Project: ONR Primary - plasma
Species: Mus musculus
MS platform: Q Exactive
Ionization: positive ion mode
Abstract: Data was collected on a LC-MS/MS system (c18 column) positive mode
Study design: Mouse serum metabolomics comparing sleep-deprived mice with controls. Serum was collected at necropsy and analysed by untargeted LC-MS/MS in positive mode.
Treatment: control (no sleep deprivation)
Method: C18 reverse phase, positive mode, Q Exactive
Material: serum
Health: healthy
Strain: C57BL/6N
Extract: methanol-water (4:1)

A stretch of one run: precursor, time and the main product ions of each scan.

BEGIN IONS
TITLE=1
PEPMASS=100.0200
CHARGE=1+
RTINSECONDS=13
82.014 100
58.998 57
77.009 35
70.998 5
95.019 5
83.014 5
56.965 4
59.999 4
91.024 3
89.008 2
78.009 2
END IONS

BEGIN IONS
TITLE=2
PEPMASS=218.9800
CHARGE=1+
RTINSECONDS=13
82.945 100
159.050 51
177.061 29
90.977 26
218.984 13
62.982 9
84.081 6
86.993 6
80.948 4
130.086 4
202.056 3
200.973 2
END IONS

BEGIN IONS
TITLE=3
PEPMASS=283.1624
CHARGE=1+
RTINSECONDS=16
166.084 100
140.068 55
283.162 11
150.077 8
167.087 3
END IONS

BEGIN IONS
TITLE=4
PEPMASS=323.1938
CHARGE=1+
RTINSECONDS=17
180.099 100
166.084 78
323.194 21
164.930 5
181.103 4
80.948 3
203.015 3
167.087 2
177.025 2
END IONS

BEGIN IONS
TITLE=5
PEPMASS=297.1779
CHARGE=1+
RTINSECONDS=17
180.099 100
140.068 41
166.084 25
80.948 21
164.931 12
83.022 12
297.178 11
169.986 9
154.084 7
180.894 6
170.943 6
228.946 6
102.055 5
203.015 5
150.014 5
62.982 4
192.102 4
177.033 4
END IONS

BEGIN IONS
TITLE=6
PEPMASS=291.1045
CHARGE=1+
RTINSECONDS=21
159.028 100
199.058 69
291.105 27
115.037 16
128.070 3
160.032 2
200.061 2
END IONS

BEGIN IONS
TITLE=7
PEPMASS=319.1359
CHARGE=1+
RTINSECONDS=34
227.089 100
319.136 66
86.096 11
115.037 9
228.092 4
196.096 3
201.123 3
143.034 3
84.081 2
END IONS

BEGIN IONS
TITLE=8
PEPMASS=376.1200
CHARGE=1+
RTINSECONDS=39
165.055 100
183.065 54
137.060 15
86.096 6
200.068 5
201.123 5
84.081 4
166.057 3
85.028 3
END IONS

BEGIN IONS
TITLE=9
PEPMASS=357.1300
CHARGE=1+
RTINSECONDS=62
216.054 100
234.065 93
190.075 79
172.064 59
357.134 27
273.076 26
239.070 19
181.083 17
287.163 13
213.091 12
257.080 9
208.086 8
291.085 7
314.102 4
180.066 4
198.043 4
162.055 3
136.061 3
END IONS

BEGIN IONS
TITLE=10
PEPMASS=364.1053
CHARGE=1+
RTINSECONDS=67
170.063 100
152.057 20
188.074 10
140.053 6
245.092 5
189.102 4
273.125 2
END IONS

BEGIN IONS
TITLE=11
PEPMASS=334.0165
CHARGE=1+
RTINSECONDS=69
287.984 100
224.023 95
206.012 35
178.017 28
311.001 28
180.033 25
305.995 24
198.044 15
269.974 13
242.033 13
196.028 13
247.039 13
160.007 9
56.965 8
225.027 7
292.990 6
84.081 6
288.988 4
END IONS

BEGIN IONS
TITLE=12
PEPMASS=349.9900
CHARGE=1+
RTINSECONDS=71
162.091 100
217.006 29
179.974 20
245.000 17
197.985 10
113.964 8
130.050 5
237.980 5
221.986 5
151.979 5
146.060 5
193.990 5
132.045 4
137.045 4
146.024 3
72.937 2
END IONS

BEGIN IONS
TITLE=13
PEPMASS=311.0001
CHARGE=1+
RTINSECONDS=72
224.023 100
287.984 98
206.012 45
178.017 34
180.033 32
305.995 29
311.000 24
196.028 18
198.043 15
242.033 13
247.039 12
56.965 11
160.007 9
269.973 9
84.081 7
188.002 6
229.028 6
162.023 5
END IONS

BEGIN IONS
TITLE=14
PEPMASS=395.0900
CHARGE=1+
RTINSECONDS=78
219.063 100
220.059 24
310.184 10
130.050 10
84.960 9
186.991 9
263.079 8
279.003 7
232.998 7
189.007 6
56.965 6
314.207 5
116.837 5
249.297 5
72.081 5
94.058 4
63.022 4
END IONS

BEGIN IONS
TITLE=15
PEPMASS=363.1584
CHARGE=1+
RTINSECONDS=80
167.107 100
152.057 56
139.112 29
202.107 26
242.139 20
140.070 16
188.032 8
232.098 6
132.044 6
186.076 6
170.063 5
130.050 5
83.049 5
92.114 4
END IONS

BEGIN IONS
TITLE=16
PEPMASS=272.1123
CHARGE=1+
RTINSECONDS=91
105.033 100
209.985 35
227.995 17
182.974 16
134.060 12
233.000 10
231.022 9
72.937 9
81.034 9
221.984 8
254.034 8
90.948 6
191.974 6
106.037 6
200.984 5
129.102 5
210.044 3
236.023 3
END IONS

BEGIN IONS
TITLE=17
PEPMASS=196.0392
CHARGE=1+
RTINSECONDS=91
150.007 100
113.964 53
168.018 26
173.023 22
131.997 21
72.960 20
131.974 17
113.986 16
56.965 10
72.937 9
154.990 9
150.055 5
172.955 5
154.050 5
164.023 5
71.952 5
154.942 4
191.034 3
END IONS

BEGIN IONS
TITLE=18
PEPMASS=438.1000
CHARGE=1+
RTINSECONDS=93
210.044 100
254.033 88
236.023 85
192.033 71
397.071 55
327.101 29
259.039 17
233.059 13
415.081 13
228.055 12
353.081 11
277.049 10
438.097 9
56.965 7
174.021 6
218.011 6
398.074 5
105.033 4
END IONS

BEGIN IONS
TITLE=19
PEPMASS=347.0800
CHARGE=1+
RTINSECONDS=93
171.045 100
347.078 31
136.062 29
304.128 17
172.037 13
199.021 11
105.033 11
287.195 10
84.081 4
69.070 4
181.010 4
182.154 4
146.118 3
70.065 3
337.886 3
139.186 3
63.975 3
END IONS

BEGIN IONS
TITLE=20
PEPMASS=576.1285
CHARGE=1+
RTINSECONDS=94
397.070 100
210.044 95
236.023 90
254.033 90
192.033 62
327.101 34
415.080 27
259.038 16
438.098 15
228.055 12
233.060 11
353.081 10
277.049 9
218.012 9
398.072 9
237.027 5
345.114 5
255.037 4
END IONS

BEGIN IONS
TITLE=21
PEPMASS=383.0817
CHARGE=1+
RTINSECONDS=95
295.102 100
339.092 34
206.045 33
383.082 31
296.104 8
207.048 8
178.050 7
196.055 7
105.033 6
340.095 4
118.065 4
END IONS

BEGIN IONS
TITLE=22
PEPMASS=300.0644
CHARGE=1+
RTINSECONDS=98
254.033 100
236.023 87
210.044 78
192.033 54
259.039 25
233.060 12
277.048 11
105.033 11
56.965 10
228.054 8
174.023 5
272.044 5
186.019 5
237.026 5
84.081 5
255.037 5
89.060 5
218.012 4
END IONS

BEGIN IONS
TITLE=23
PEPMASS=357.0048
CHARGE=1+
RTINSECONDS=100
236.023 100
254.034 97
105.034 39
210.044 39
192.033 36
259.039 26
333.992 22
277.049 10
256.062 8
181.083 8
335.328 5
218.012 5
314.320 5
313.088 5
175.088 4
247.899 4
111.977 4
213.909 4
END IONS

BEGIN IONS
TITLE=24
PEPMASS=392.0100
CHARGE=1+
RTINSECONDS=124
275.995 100
265.974 55
247.964 51
287.995 34
249.979 14
219.970 14
235.978 13
233.985 12
303.990 12
288.991 10
272.000 9
315.989 9
261.980 8
162.055 8
317.022 8
251.995 8
149.024 7
237.979 7
END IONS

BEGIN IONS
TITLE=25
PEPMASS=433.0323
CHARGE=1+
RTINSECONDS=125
275.995 100
265.974 48
247.964 37
287.995 34
303.989 18
311.994 13
219.969 12
249.979 11
233.985 11
235.977 11
315.990 11
272.000 10
288.990 10
251.995 8
276.998 7
317.022 7
306.005 6
331.985 5
END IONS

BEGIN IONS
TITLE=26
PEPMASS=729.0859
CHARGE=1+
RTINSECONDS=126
377.022 100
162.055 69
338.086 14
378.025 11
163.058 4
85.028 4
265.974 3
113.023 3
418.049 3
275.995 2
247.965 2
END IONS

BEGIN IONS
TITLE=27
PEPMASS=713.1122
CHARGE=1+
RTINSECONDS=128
236.023 100
306.028 49
361.049 45
288.017 42
334.023 41
379.060 36
246.007 35
218.012 32
264.018 22
537.081 22
260.022 20
254.033 20
278.033 15
402.078 14
357.038 12
316.012 12
376.033 12
200.002 11
END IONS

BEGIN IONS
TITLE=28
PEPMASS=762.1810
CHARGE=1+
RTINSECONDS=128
393.075 100
236.023 50
250.039 38
349.086 32
268.049 29
306.028 26
411.086 20
218.012 19
288.017 15
206.049 15
569.105 14
434.102 14
246.007 13
334.024 12
260.022 10
254.034 9
394.081 9
278.033 8
END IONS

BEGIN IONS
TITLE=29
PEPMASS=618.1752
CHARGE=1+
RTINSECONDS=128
425.102 100
250.038 55
206.049 55
268.049 48
355.133 14
337.121 13
224.059 11
426.105 10
273.055 10
201.123 7
232.027 7
188.038 6
307.060 6
381.112 5
173.129 4
291.065 4
126.055 3
251.042 3
END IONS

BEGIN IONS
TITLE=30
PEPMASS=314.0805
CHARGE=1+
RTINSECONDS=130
250.038 100
268.049 90
206.049 77
273.054 24
128.973 19
188.038 16
224.059 15
232.028 14
291.066 12
177.023 6
285.202 6
286.059 5
208.096 5
130.086 4
282.064 4
207.052 4
269.052 4
96.984 4
END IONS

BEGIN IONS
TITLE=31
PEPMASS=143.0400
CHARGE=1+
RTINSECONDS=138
120.024 100
84.960 92
79.018 35
97.008 18
143.040 15
88.023 13
102.970 12
102.013 10
70.013 9
60.958 8
56.965 7
125.986 6
78.997 6
134.039 5
60.987 3
55.055 3
120.981 2
72.937 2
END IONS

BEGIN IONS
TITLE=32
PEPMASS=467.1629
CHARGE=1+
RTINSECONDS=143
305.110 100
467.163 26
261.121 25
306.113 6
173.105 3
END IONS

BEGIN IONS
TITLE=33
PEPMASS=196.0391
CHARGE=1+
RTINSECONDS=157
150.007 100
113.964 45
168.018 28
173.023 24
131.997 22
72.960 20
113.986 17
131.974 15
154.990 9
72.937 8
56.965 8
71.952 5
191.034 5
155.012 4
164.023 3
196.039 3
END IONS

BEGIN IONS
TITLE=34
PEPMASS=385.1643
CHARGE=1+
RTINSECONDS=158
204.091 100
248.080 98
230.070 85
186.080 50
385.164 31
253.086 22
287.091 21
227.107 17
315.195 16
222.101 14
271.096 11
212.059 8
89.060 7
341.174 7
305.100 6
133.086 5
328.117 4
209.078 4
END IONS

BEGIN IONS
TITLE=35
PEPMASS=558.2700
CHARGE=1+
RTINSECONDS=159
385.164 100
248.081 63
230.069 48
204.090 35
287.090 24
403.176 21
426.192 20
186.080 18
315.197 15
253.086 14
298.073 7
271.095 6
385.210 6
86.096 6
280.064 6
381.288 5
419.939 4
538.244 4
END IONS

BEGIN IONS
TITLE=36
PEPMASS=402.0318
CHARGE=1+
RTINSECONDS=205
379.016 100
361.005 32
402.032 27
299.059 26
317.070 10
191.143 9
380.019 7
397.026 7
173.133 5
133.101 4
333.064 4
109.065 3
393.032 3
213.007 3
340.086 3
89.060 3
315.053 2
209.154 2
END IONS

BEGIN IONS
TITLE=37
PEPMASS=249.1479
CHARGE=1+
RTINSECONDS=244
249.146 100
109.101 94
84.960 25
93.070 18
133.101 17
119.085 17
107.049 17
81.070 15
67.055 15
95.085 14
189.164 14
231.139 13
135.117 13
79.055 12
125.986 11
185.049 11
55.055 11
158.996 11
END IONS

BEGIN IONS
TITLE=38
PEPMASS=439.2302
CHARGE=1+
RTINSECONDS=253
203.053 100
259.167 88
263.162 36
439.228 32
277.140 19
274.216 16
260.170 8
257.105 6
383.091 5
277.170 5
380.301 5
174.197 4
179.065 4
424.938 4
381.402 4
274.781 4
69.924 3
61.986 3
END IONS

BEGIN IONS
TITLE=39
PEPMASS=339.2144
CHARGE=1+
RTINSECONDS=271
339.214 100
121.145 3
94.011 3
162.055 3
107.086 3
214.247 3
247.760 3
257.104 3
132.025 3
67.055 3
123.116 3
93.070 2
END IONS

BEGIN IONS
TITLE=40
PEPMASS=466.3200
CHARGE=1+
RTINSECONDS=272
466.316 100
302.247 49
320.257 10
177.127 4
303.251 2
83.049 1
107.085 1
57.034 1
END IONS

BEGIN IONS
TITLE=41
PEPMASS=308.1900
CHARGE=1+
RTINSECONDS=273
138.022 100
290.081 12
308.188 8
120.011 6
261.101 5
291.193 2
95.085 2
81.070 2
243.090 2
END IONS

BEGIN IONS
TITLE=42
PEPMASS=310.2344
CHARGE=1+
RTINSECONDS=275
310.235 100
291.194 8
95.086 7
93.070 5
81.070 5
119.086 5
107.085 5
135.117 5
249.184 5
109.065 4
79.054 4
223.095 4
131.086 4
275.200 4
69.070 4
67.055 4
203.143 3
82.073 3
END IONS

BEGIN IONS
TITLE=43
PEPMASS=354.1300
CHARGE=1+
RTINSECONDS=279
284.153 100
308.899 70
218.868 36
310.144 30
335.269 22
285.156 22
335.222 21
258.863 21
198.964 17
150.882 17
252.722 17
124.886 16
59.050 15
59.896 13
54.061 12
END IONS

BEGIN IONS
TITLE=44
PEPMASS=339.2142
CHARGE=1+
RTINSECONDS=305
339.214 100
95.085 12
277.939 7
119.086 7
78.879 6
END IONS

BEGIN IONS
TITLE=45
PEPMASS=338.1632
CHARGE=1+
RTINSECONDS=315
315.147 100
333.159 74
138.022 64
297.137 61
140.017 51
162.055 18
338.166 12
279.127 11
232.928 10
55.055 9
267.129 8
184.011 8
254.210 8
224.997 7
END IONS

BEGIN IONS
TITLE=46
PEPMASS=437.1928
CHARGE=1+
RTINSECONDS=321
437.193 100
418.295 25
419.297 7
111.044 5
193.124 5
291.194 4
291.225 3
END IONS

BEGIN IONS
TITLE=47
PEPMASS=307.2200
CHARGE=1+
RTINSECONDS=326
307.224 100
95.086 6
81.070 5
288.196 5
130.050 5
285.138 5
84.045 5
147.116 5
93.070 5
207.799 4
237.219 4
107.086 4
243.090 4
91.054 4
121.101 4
264.053 4
83.086 4
71.049 4
END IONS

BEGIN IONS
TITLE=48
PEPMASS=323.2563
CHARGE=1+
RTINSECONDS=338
323.256 100
95.086 5
121.101 5
109.101 4
155.031 4
74.931 4
254.835 4
135.117 3
310.754 3
57.070 3
81.070 3
209.084 3
252.174 3
97.101 3
207.819 3
END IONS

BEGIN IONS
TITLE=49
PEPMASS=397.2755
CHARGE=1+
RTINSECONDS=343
397.275 100
379.314 57
119.086 5
92.865 4
END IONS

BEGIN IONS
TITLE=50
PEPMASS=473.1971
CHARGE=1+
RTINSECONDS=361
473.198 100
455.187 42
319.195 33
154.942 29
210.968 25
337.205 25
172.952 24
228.978 17
136.931 15
190.962 5
360.218 4
192.957 4
399.161 2
224.984 2
END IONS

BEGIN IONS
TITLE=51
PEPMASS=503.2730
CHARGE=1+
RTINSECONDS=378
467.298 100
503.274 12
468.302 11
END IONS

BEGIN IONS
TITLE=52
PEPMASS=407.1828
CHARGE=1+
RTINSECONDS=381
407.183 100
325.145 11
343.156 11
366.173 5
129.052 2
323.130 2
384.162 1
95.085 1
325.207 1
370.408 1
END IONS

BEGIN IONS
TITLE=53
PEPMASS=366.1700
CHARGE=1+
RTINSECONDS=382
343.157 100
325.145 83
366.173 58
323.129 19
344.160 14
341.142 5
357.175 4
349.272 4
326.147 4
331.261 4
55.055 3
209.079 3
280.732 3
245.303 3
259.835 3
283.970 3
95.085 2
END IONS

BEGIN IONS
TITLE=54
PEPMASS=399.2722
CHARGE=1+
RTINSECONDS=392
399.270 100
85.028 3
81.070 2
380.318 2
199.074 2
57.070 2
119.085 2
359.189 2
95.086 2
381.311 1
302.929 1
155.106 1
55.055 1
111.044 1
135.937 1
END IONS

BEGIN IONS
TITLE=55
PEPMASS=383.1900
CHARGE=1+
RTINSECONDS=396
341.179 100
342.182 48
359.190 22
360.194 16
56.965 6
336.895 6
128.986 4
71.952 4
343.217 4
81.070 3
106.071 3
95.086 3
154.940 3
END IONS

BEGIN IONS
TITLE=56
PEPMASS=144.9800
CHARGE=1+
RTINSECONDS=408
121.966 100
62.929 21
144.982 17
103.955 15
122.019 2
END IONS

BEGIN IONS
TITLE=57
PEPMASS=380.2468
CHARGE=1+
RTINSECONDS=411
339.221 100
357.231 60
321.210 49
380.248 31
362.236 20
264.268 11
340.225 9
339.186 6
358.234 5
322.212 5
356.195 4
57.070 3
95.085 3
361.308 3
371.247 3
353.239 3
81.070 3
123.117 3
END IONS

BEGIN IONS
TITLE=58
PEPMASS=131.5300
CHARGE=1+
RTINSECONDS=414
87.004 100
88.004 52
113.964 40
77.999 24
110.020 21
111.020 17
97.009 16
115.964 10
89.002 9
94.012 8
99.014 6
96.009 5
95.012 3
112.018 3
98.007 3
78.999 2
90.008 2
100.014 2
END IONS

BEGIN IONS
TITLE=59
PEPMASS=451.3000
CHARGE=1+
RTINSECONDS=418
451.300 100
129.055 13
69.034 12
95.085 9
147.117 8
83.049 7
253.931 7
297.964 7
248.085 6
67.054 5
END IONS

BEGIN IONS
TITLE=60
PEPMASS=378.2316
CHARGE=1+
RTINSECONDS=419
355.218 100
337.210 85
378.228 37
335.166 19
153.052 14
338.211 10
356.219 5
95.085 5
373.224 4
71.086 4
72.938 3
369.233 3
281.038 3
125.021 3
67.055 3
130.937 3
96.924 3
135.117 3
END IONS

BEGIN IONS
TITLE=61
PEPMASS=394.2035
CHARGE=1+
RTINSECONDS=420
371.188 100
353.177 96
394.204 63
351.162 21
354.181 12
95.085 5
372.191 5
385.203 3
81.070 3
57.070 3
END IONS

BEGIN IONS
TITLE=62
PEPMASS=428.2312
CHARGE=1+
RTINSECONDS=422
285.173 100
303.184 56
387.205 34
341.200 21
308.189 21
267.162 14
326.200 11
286.177 7
428.234 6
382.226 5
359.211 4
131.001 4
304.188 4
349.216 3
149.012 3
112.991 3
299.189 3
388.208 3
END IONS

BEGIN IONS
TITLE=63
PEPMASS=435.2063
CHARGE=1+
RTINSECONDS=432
371.188 100
353.176 50
394.204 41
353.235 22
412.191 15
371.247 14
351.162 13
372.191 6
369.174 5
394.255 4
354.181 4
395.160 4
385.204 4
90.948 3
395.206 3
133.922 3
155.010 3
64.065 2
END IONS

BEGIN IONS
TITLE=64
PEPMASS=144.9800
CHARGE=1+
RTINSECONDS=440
121.966 100
62.929 22
103.956 18
144.982 16
131.962 2
END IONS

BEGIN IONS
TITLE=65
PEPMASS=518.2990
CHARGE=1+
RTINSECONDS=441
145.068 100
95.016 50
147.047 48
77.006 30
189.094 26
321.171 22
89.059 17
191.074 8
233.119 8
118.032 8
239.094 7
161.099 6
117.073 5
381.466 5
479.294 5
146.071 5
81.947 5
466.733 4
END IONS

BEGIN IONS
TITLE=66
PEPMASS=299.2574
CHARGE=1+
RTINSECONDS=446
57.070 100
71.086 95
95.086 77
109.101 59
81.070 59
97.101 56
69.070 55
83.086 48
85.101 33
67.055 29
57.034 29
123.117 25
55.055 24
111.117 21
133.101 10
245.227 8
225.221 8
280.263 7
END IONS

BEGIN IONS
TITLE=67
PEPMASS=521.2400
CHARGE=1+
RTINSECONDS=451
449.287 100
184.073 22
521.240 19
104.107 16
485.262 8
450.291 5
429.817 3
321.212 3
185.076 3
83.974 2
245.072 2
133.086 2
229.784 2
END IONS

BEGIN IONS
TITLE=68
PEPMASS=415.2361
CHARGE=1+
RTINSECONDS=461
376.318 100
377.322 48
313.204 29
331.215 11
378.324 11
336.220 7
295.194 7
354.231 3
369.229 3
119.085 3
415.236 3
379.325 2
END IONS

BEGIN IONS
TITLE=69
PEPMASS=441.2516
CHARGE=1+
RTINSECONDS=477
339.221 100
321.210 69
362.237 33
395.245 22
340.222 9
363.239 4
95.085 4
81.070 4
357.232 4
171.870 4
313.215 3
261.199 3
112.112 3
57.070 3
69.070 3
81.039 3
160.093 3
67.055 2
END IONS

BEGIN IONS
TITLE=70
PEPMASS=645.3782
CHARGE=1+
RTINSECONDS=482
217.122 100
161.060 37
325.216 36
261.148 25
175.112 9
57.070 6
218.126 6
326.219 4
177.091 3
205.086 3
87.044 3
367.227 2
END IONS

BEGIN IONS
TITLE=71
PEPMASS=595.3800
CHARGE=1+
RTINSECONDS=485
595.381 100
89.060 11
59.049 7
455.332 6
87.044 6
END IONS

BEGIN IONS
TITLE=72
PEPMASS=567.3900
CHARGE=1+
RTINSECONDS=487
567.389 100
59.050 14
81.070 11
111.044 10
95.085 9
123.117 9
189.127 8
182.217 8
274.759 7
204.016 6
69.071 6
67.062 5
END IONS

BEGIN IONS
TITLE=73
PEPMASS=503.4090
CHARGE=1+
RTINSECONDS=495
503.413 100
81.070 45
95.085 45
109.101 34
83.086 33
69.070 27
93.070 26
67.055 24
119.086 24
55.055 24
123.117 20
121.101 20
133.101 20
147.117 19
485.399 19
57.070 18
107.086 18
131.086 18
END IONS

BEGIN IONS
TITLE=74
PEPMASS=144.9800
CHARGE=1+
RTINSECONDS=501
121.966 100
103.956 23
62.929 23
144.982 14
131.962 2
END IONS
